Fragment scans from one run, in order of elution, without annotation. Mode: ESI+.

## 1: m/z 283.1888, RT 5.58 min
{"msms": [[85.102, 152], [97.093, 116], [103.067, 123], [105.037, 87], [125.125, 58], [129.082, 104], [135.120, 34], [151.024, 241], [153.144, 27], [167.119, 128], [167.153, 193], [179.005, 82], [191.065, 118], [191.172, 31], [196.995, 130], [199.165, 152], [213.159, 84], [223.182, 101], [245.217, 104], [247.086, 67], [247.244, 207], [249.234, 116], [265.109, 96], [265.174, 84], [265.201, 118], [265.242, 133], [266.260, 133], [281.250, 65], [283.192, 1000]]}

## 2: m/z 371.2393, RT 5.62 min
{"msms": [[133.087, 76], [135.048, 48], [139.077, 28], [149.054, 36], [177.104, 26], [179.146, 33], [185.072, 28], [191.119, 35], [195.064, 32], [196.058, 73], [199.173, 158], [200.171, 29], [207.165, 39], [233.074, 61], [243.198, 45], [245.230, 41], [251.081, 91], [255.219, 21], [259.176, 29], [263.047, 39], [269.164, 29], [277.065, 76], [277.216, 36], [307.107, 21], [307.226, 26], [319.217, 39], [321.135, 54], [331.210, 45], [333.206, 29], [334.207, 42], [351.137, 39], [352.250, 29], [353.224, 74], [353.266, 45], [369.239, 42], [371.240, 1000]]}

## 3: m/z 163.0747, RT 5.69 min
{"msms": [[105.017, 54], [105.030, 193], [106.038, 75], [118.159, 109], [121.952, 36], [136.048, 88], [163.073, 1000]]}

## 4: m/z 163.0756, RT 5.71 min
{"msms": [[91.053, 63], [105.032, 208], [106.039, 77], [119.054, 57], [163.073, 1000]]}

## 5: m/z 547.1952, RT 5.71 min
{"msms": [[233.075, 119], [337.015, 53], [337.042, 73], [337.104, 1000], [338.105, 180], [544.353, 42], [545.356, 79]]}

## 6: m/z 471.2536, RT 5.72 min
{"msms": [[80.049, 326], [99.049, 306], [111.072, 207], [130.056, 165], [159.065, 231], [163.076, 343], [171.090, 161], [181.089, 174], [196.133, 157], [220.102, 277], [222.121, 203], [229.144, 244], [233.067, 269], [235.076, 318], [261.083, 550], [261.110, 607], [262.045, 401], [267.166, 161], [268.272, 236], [283.095, 149], [294.217, 120], [299.090, 240], [313.244, 124], [323.249, 99], [330.122, 182], [355.184, 207], [361.245, 252], [389.265, 244], [425.199, 99], [455.299, 169], [468.241, 124], [468.316, 236], [469.190, 231], [469.253, 198], [469.319, 141], [471.248, 1000]]}

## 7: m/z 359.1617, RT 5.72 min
{"msms": [[91.055, 157], [105.030, 154], [105.080, 136], [141.102, 121], [149.054, 201], [149.067, 170], [163.076, 1000], [164.086, 206], [177.086, 213], [178.098, 141], [191.181, 111], [217.176, 111], [221.127, 93], [233.064, 103], [236.995, 67], [245.141, 87], [247.091, 121], [264.149, 141], [279.167, 134], [299.155, 82], [307.255, 82], [311.243, 77], [317.185, 111], [321.196, 75], [327.068, 157], [339.234, 116], [339.281, 159], [352.166, 87], [357.136, 213], [357.234, 314], [357.377, 67], [357.443, 62], [359.164, 370]]}

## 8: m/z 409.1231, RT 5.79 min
{"msms": [[123.118, 198], [133.093, 283], [143.106, 61], [162.064, 138], [163.083, 271], [167.108, 146], [171.076, 211], [203.140, 239], [207.109, 142], [210.202, 170], [211.013, 235], [216.999, 243], [222.162, 283], [249.010, 138], [259.026, 215], [263.078, 206], [269.070, 223], [270.144, 154], [293.212, 182], [317.094, 142], [317.147, 316], [357.229, 194], [358.265, 178], [360.152, 146], [394.259, 194], [399.250, 134], [407.031, 109], [407.071, 235], [407.138, 97], [407.231, 190], [407.286, 158], [409.128, 1000]]}

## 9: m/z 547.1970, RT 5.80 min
{"msms": [[233.071, 103], [337.044, 56], [337.105, 1000], [338.112, 134], [545.345, 57]]}

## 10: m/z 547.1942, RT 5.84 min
{"msms": [[133.088, 70], [177.067, 48], [227.131, 56], [227.198, 73], [233.078, 234], [261.113, 371], [262.122, 64], [337.024, 49], [337.105, 1000], [338.099, 127], [536.193, 40], [545.187, 42], [545.339, 94]]}

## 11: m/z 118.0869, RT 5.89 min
{"msms": [[118.087, 1000], [118.268, 53]]}

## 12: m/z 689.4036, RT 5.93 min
{"msms": [[97.026, 32], [125.059, 26], [135.083, 33], [151.054, 24], [163.106, 25], [175.096, 34], [195.162, 29], [199.160, 36], [202.140, 32], [210.135, 31], [213.174, 55], [227.200, 60], [228.168, 24], [236.051, 25], [250.124, 32], [277.099, 25], [296.166, 31], [329.166, 25], [336.199, 30], [336.966, 35], [337.116, 60], [341.200, 32], [353.201, 26], [365.091, 29], [394.165, 24], [396.157, 29], [447.197, 28], [449.258, 40], [463.297, 24], [499.331, 24], [528.304, 27], [666.402, 28], [686.441, 40], [686.499, 26], [687.323, 42], [689.406, 1000]]}

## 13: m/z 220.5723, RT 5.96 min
{"msms": [[104.999, 166], [105.033, 1000], [133.972, 211], [160.986, 287], [165.987, 190], [178.996, 201], [195.929, 142], [196.050, 211], [215.024, 965]]}

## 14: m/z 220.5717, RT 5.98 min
{"msms": [[95.087, 245], [105.031, 1000], [106.040, 126], [106.089, 47], [160.985, 194], [163.069, 75], [178.978, 158], [191.157, 158], [193.126, 233], [196.970, 158], [197.012, 407], [202.000, 213], [215.017, 150], [218.046, 206]]}

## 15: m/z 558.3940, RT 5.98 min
{"msms": [[95.044, 41], [105.032, 42], [116.075, 47], [121.064, 39], [129.093, 39], [139.108, 39], [152.053, 43], [164.066, 59], [167.031, 60], [173.089, 42], [185.133, 53], [189.118, 35], [193.108, 37], [209.117, 37], [214.181, 36], [217.097, 69], [221.135, 40], [227.189, 54], [229.206, 61], [240.151, 37], [241.082, 51], [245.220, 45], [253.013, 38], [253.150, 37], [255.143, 48], [261.125, 37], [267.038, 42], [283.015, 88], [335.168, 39], [383.141, 41], [411.188, 39], [426.297, 47], [445.284, 42], [503.289, 37], [556.335, 37], [558.398, 1000]]}

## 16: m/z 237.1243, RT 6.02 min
{"msms": [[98.985, 292], [117.090, 96], [121.095, 139], [135.113, 221], [163.079, 1000], [167.145, 292], [190.147, 132], [201.084, 559], [219.087, 573], [223.984, 50], [231.055, 171]]}

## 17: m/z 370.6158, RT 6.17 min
{"msms": [[105.034, 478], [106.037, 56], [163.076, 1000], [164.081, 103], [253.023, 44]]}

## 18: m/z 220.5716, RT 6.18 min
{"msms": [[105.032, 1000], [142.981, 114], [160.982, 89], [163.010, 126], [163.041, 170], [163.074, 914], [164.078, 235], [178.995, 57], [197.011, 138], [198.019, 148], [215.014, 123], [219.034, 126]]}

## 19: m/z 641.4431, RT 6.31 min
{"msms": [[89.059, 41], [98.984, 111], [133.087, 131], [177.109, 48], [221.140, 49], [227.198, 1000], [228.202, 131], [323.232, 176], [359.286, 41], [641.440, 121]]}

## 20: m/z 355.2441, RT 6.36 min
{"msms": [[105.039, 53], [123.116, 64], [141.094, 77], [145.105, 145], [158.061, 15], [163.067, 121], [171.018, 70], [171.135, 66], [177.089, 208], [184.146, 65], [191.099, 24], [199.150, 70], [200.999, 89], [223.116, 68], [238.206, 56], [263.236, 46], [272.142, 45], [279.190, 84], [283.192, 33], [337.271, 48], [345.036, 66], [345.186, 57], [349.307, 28], [353.223, 107], [353.283, 34], [355.244, 1000]]}

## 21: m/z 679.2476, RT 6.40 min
{"msms": [[337.104, 563], [338.109, 86], [365.134, 1000], [366.139, 262], [367.136, 41], [379.151, 48], [380.147, 43]]}

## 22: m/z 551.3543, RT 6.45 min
{"msms": [[93.074, 17], [115.103, 15], [132.955, 19], [133.085, 16], [170.068, 17], [171.134, 15], [181.053, 19], [186.084, 17], [193.072, 23], [194.079, 35], [199.098, 19], [199.180, 17], [203.095, 18], [213.187, 19], [227.196, 190], [228.178, 20], [233.081, 40], [250.173, 16], [256.244, 16], [287.142, 26], [305.246, 16], [337.104, 33], [338.111, 37], [364.293, 19], [422.450, 19], [425.354, 19], [441.264, 17], [465.242, 17], [495.274, 17], [534.406, 27], [535.285, 19], [537.298, 17], [548.356, 30], [549.298, 23], [549.325, 27], [551.352, 1000]]}

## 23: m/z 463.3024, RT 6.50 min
{"msms": [[131.084, 68], [133.097, 41], [150.042, 48], [157.093, 36], [163.076, 89], [164.076, 88], [165.083, 41], [177.123, 46], [189.052, 64], [200.102, 71], [211.090, 92], [227.124, 48], [227.200, 319], [228.214, 47], [235.163, 39], [257.176, 42], [257.251, 46], [261.087, 41], [264.131, 48], [276.224, 44], [287.157, 39], [288.174, 53], [300.056, 36], [309.036, 50], [337.157, 35], [352.199, 38], [359.278, 74], [401.192, 37], [409.159, 51], [423.201, 60], [428.399, 37], [442.112, 35], [443.263, 43], [461.076, 35], [461.194, 36], [463.302, 1000]]}

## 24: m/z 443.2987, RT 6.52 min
{"msms": [[97.067, 60], [115.036, 71], [133.087, 61], [143.072, 50], [163.084, 48], [165.934, 61], [170.155, 49], [173.092, 94], [177.126, 77], [183.143, 55], [190.171, 42], [193.117, 65], [212.053, 45], [219.136, 43], [223.129, 45], [233.077, 161], [234.050, 69], [249.051, 47], [263.224, 74], [265.259, 74], [291.170, 55], [291.228, 72], [309.074, 66], [313.070, 45], [315.178, 61], [316.973, 53], [324.172, 63], [329.201, 47], [371.181, 59], [389.173, 49], [407.195, 56], [407.776, 93], [409.047, 53], [425.318, 66], [429.278, 45], [443.297, 1000]]}

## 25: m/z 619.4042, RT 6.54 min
{"msms": [[93.062, 33], [95.088, 25], [98.985, 44], [107.088, 22], [111.118, 27], [177.106, 22], [190.162, 21], [209.039, 27], [215.026, 22], [228.189, 25], [254.202, 28], [275.937, 22], [279.238, 35], [283.280, 22], [285.056, 27], [303.201, 22], [305.254, 22], [317.188, 21], [319.203, 57], [319.234, 72], [321.219, 26], [323.240, 54], [329.947, 36], [337.097, 29], [349.232, 29], [359.193, 25], [384.251, 33], [391.132, 27], [415.979, 37], [616.859, 38], [617.089, 34], [617.158, 30], [617.189, 59], [617.333, 51], [617.413, 40], [619.403, 1000]]}

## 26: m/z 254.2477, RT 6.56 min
{"msms": [[97.048, 253], [121.087, 707], [123.111, 614], [125.100, 1000], [129.094, 707], [133.095, 707], [139.095, 707], [149.113, 600], [155.104, 427], [181.158, 680], [185.158, 574], [203.174, 533], [215.018, 360], [217.193, 707], [219.217, 494], [224.079, 787], [237.173, 707], [237.192, 480], [237.216, 614], [238.095, 213]]}

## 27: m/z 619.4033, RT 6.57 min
{"msms": [[98.984, 32], [173.991, 22], [211.112, 27], [223.178, 26], [227.067, 23], [227.121, 23], [246.865, 30], [249.107, 22], [254.247, 46], [255.229, 26], [256.205, 30], [263.163, 24], [268.991, 26], [270.105, 24], [287.952, 24], [289.930, 33], [308.117, 25], [318.039, 22], [320.229, 27], [323.220, 50], [337.087, 32], [355.229, 27], [364.223, 22], [365.139, 28], [378.206, 24], [391.972, 24], [419.186, 25], [445.238, 24], [495.280, 27], [585.393, 29], [589.358, 23], [615.574, 22], [617.245, 37], [617.309, 31], [617.358, 61], [619.398, 1000]]}

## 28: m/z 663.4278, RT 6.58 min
{"msms": [[163.079, 76], [171.141, 143], [184.042, 67], [192.102, 53], [193.101, 54], [199.165, 52], [209.117, 42], [211.136, 94], [212.133, 41], [227.204, 46], [264.248, 41], [290.183, 52], [291.195, 39], [307.189, 50], [322.234, 37], [335.210, 37], [337.105, 65], [338.085, 43], [338.104, 40], [347.163, 39], [347.243, 40], [347.269, 91], [348.268, 56], [365.127, 112], [365.148, 117], [366.133, 124], [368.149, 54], [463.219, 49], [463.261, 44], [590.350, 40], [629.401, 43], [660.362, 99], [660.417, 44], [661.381, 70], [661.466, 48], [663.433, 1000]]}

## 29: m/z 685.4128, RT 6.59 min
{"msms": [[97.071, 208], [119.073, 201], [133.080, 310], [143.111, 212], [171.131, 259], [173.067, 215], [191.141, 310], [197.078, 197], [217.102, 263], [222.053, 193], [227.202, 380], [229.211, 193], [264.261, 266], [273.070, 318], [281.171, 281], [283.195, 208], [298.132, 201], [319.060, 204], [337.103, 234], [338.082, 212], [338.115, 350], [365.140, 1000], [366.142, 588], [367.145, 431], [368.118, 281], [368.156, 336], [373.211, 248], [415.209, 190], [470.229, 193], [477.226, 577], [486.289, 252], [501.296, 190], [665.267, 237], [665.488, 212], [683.347, 190], [683.429, 434]]}

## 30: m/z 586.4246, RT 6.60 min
{"msms": [[133.077, 23], [155.073, 25], [173.086, 36], [177.125, 25], [201.055, 26], [207.156, 29], [209.101, 30], [211.255, 24], [217.081, 24], [233.081, 38], [241.213, 99], [251.195, 22], [254.246, 28], [261.078, 24], [261.113, 28], [261.128, 37], [262.120, 31], [267.159, 28], [319.108, 23], [331.229, 29], [337.112, 25], [341.191, 22], [351.169, 29], [370.341, 31], [377.313, 22], [414.364, 37], [415.340, 23], [419.364, 22], [421.266, 26], [568.390, 26], [569.361, 22], [583.349, 29], [583.426, 27], [584.384, 35], [584.417, 47], [586.429, 1000]]}

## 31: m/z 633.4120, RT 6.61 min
{"msms": [[103.032, 41], [149.062, 41], [173.084, 72], [174.137, 43], [175.110, 52], [178.057, 44], [191.074, 41], [211.100, 43], [211.131, 40], [212.079, 39], [212.110, 45], [219.126, 40], [226.175, 49], [227.197, 60], [251.106, 52], [254.257, 44], [271.199, 47], [276.205, 52], [293.252, 59], [316.119, 57], [319.287, 53], [323.215, 40], [335.257, 39], [337.103, 335], [393.204, 41], [397.276, 66], [464.184, 42], [480.373, 43], [507.201, 40], [630.324, 102], [630.410, 194], [630.452, 298], [631.320, 47], [631.399, 156], [631.457, 191], [633.406, 1000]]}

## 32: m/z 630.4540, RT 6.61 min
{"msms": [[85.084, 131], [121.049, 95], [177.129, 95], [193.105, 102], [203.070, 109], [209.118, 145], [211.028, 91], [213.036, 100], [215.029, 90], [217.104, 106], [227.129, 97], [241.221, 348], [252.069, 95], [255.228, 100], [257.216, 95], [273.220, 100], [285.188, 91], [309.196, 97], [316.191, 99], [317.177, 95], [331.165, 91], [337.097, 308], [338.108, 161], [353.231, 104], [365.127, 129], [367.132, 102], [367.165, 152], [409.031, 99], [416.065, 104], [435.082, 120], [595.337, 115], [627.336, 90], [628.364, 115], [628.433, 122], [628.485, 142], [630.459, 1000]]}

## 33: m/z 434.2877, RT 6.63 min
{"msms": [[95.052, 165], [113.059, 107], [114.049, 151], [118.071, 187], [118.091, 129], [177.089, 80], [191.031, 82], [195.087, 160], [213.153, 114], [214.107, 109], [223.090, 136], [225.087, 149], [233.079, 114], [258.154, 98], [261.230, 82], [264.091, 111], [288.147, 147], [288.193, 114], [315.048, 138], [317.193, 120], [326.300, 91], [341.165, 127], [345.188, 82], [347.097, 94], [361.254, 94], [362.091, 105], [365.102, 94], [366.140, 147], [371.231, 105], [372.193, 134], [388.319, 98], [414.355, 87], [415.349, 89], [425.241, 111], [432.060, 122], [434.282, 1000]]}

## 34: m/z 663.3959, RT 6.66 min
{"msms": [[365.134, 1000], [366.138, 180], [661.408, 59]]}

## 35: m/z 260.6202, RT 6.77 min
{"msms": [[107.082, 692], [174.946, 327], [180.888, 510], [188.933, 538], [198.951, 548], [210.974, 1000], [211.982, 413], [214.923, 471], [224.935, 260], [228.948, 394], [228.980, 981], [246.970, 558], [258.307, 173]]}

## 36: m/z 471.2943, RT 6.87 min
{"msms": [[84.058, 183], [107.072, 126], [119.052, 104], [163.080, 72], [165.105, 87], [171.141, 120], [183.029, 74], [213.081, 111], [215.102, 156], [215.124, 124], [227.200, 98], [229.206, 111], [250.148, 76], [269.137, 74], [270.145, 76], [289.089, 120], [291.168, 107], [293.030, 130], [314.220, 98], [315.151, 74], [315.202, 67], [335.243, 80], [338.108, 126], [392.245, 76], [423.220, 109], [431.245, 89], [453.354, 74], [463.181, 133], [468.316, 83], [469.254, 80], [469.305, 148], [469.352, 78], [471.299, 1000]]}

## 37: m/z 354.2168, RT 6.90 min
{"msms": [[93.070, 149], [95.087, 176], [100.085, 86], [107.088, 116], [109.098, 179], [121.105, 131], [123.119, 202], [161.113, 95], [161.132, 110], [163.151, 127], [165.167, 101], [174.069, 157], [175.076, 170], [175.135, 114], [179.171, 107], [189.041, 214], [196.084, 88], [207.055, 169], [218.094, 92], [219.202, 85], [233.038, 85], [233.072, 140], [245.225, 426], [251.062, 131], [255.205, 142], [255.232, 1000], [256.231, 131], [263.176, 84], [263.232, 832], [264.241, 166], [277.065, 151], [277.092, 348], [303.113, 92], [321.130, 91], [337.272, 318], [348.145, 122]]}

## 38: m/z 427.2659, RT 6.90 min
{"msms": [[116.105, 104], [123.083, 108], [125.061, 102], [137.136, 93], [157.092, 68], [167.017, 153], [167.074, 112], [179.070, 375], [187.145, 76], [188.146, 42], [195.065, 138], [199.121, 87], [207.063, 455], [207.124, 104], [208.051, 78], [220.176, 93], [225.065, 106], [227.128, 53], [235.132, 100], [241.069, 53], [243.119, 59], [255.238, 68], [268.196, 93], [269.136, 83], [281.082, 76], [281.139, 545], [297.131, 161], [298.132, 76], [312.142, 89], [325.266, 47], [353.204, 93], [355.210, 354], [392.173, 81], [408.309, 66], [425.224, 136], [427.263, 1000]]}

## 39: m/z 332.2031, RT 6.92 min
{"msms": [[103.041, 162], [111.111, 188], [149.032, 271], [151.095, 166], [152.055, 220], [174.069, 455], [177.072, 102], [181.039, 108], [183.075, 226], [189.043, 169], [193.182, 162], [196.061, 137], [196.089, 134], [197.104, 150], [205.088, 182], [207.056, 338], [218.092, 54], [227.101, 220], [227.180, 350], [228.205, 146], [233.067, 557], [234.067, 178], [239.230, 115], [251.093, 242], [252.008, 150], [252.091, 96], [255.181, 111], [255.233, 1000], [256.233, 360], [257.212, 131], [259.046, 118], [259.086, 182], [277.104, 669], [321.120, 487], [332.199, 799]]}

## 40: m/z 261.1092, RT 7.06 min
{"msms": [[260.935, 31], [261.066, 165], [261.113, 1000], [261.269, 30]]}

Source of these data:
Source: Homo sapiens
MS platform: maXis
Preparation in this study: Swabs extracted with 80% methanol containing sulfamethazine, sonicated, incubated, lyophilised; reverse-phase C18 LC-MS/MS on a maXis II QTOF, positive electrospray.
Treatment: decomposition of donor body outdoors
Material: skin swab
Clinical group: deceased
Extract: 80% methanol
Method: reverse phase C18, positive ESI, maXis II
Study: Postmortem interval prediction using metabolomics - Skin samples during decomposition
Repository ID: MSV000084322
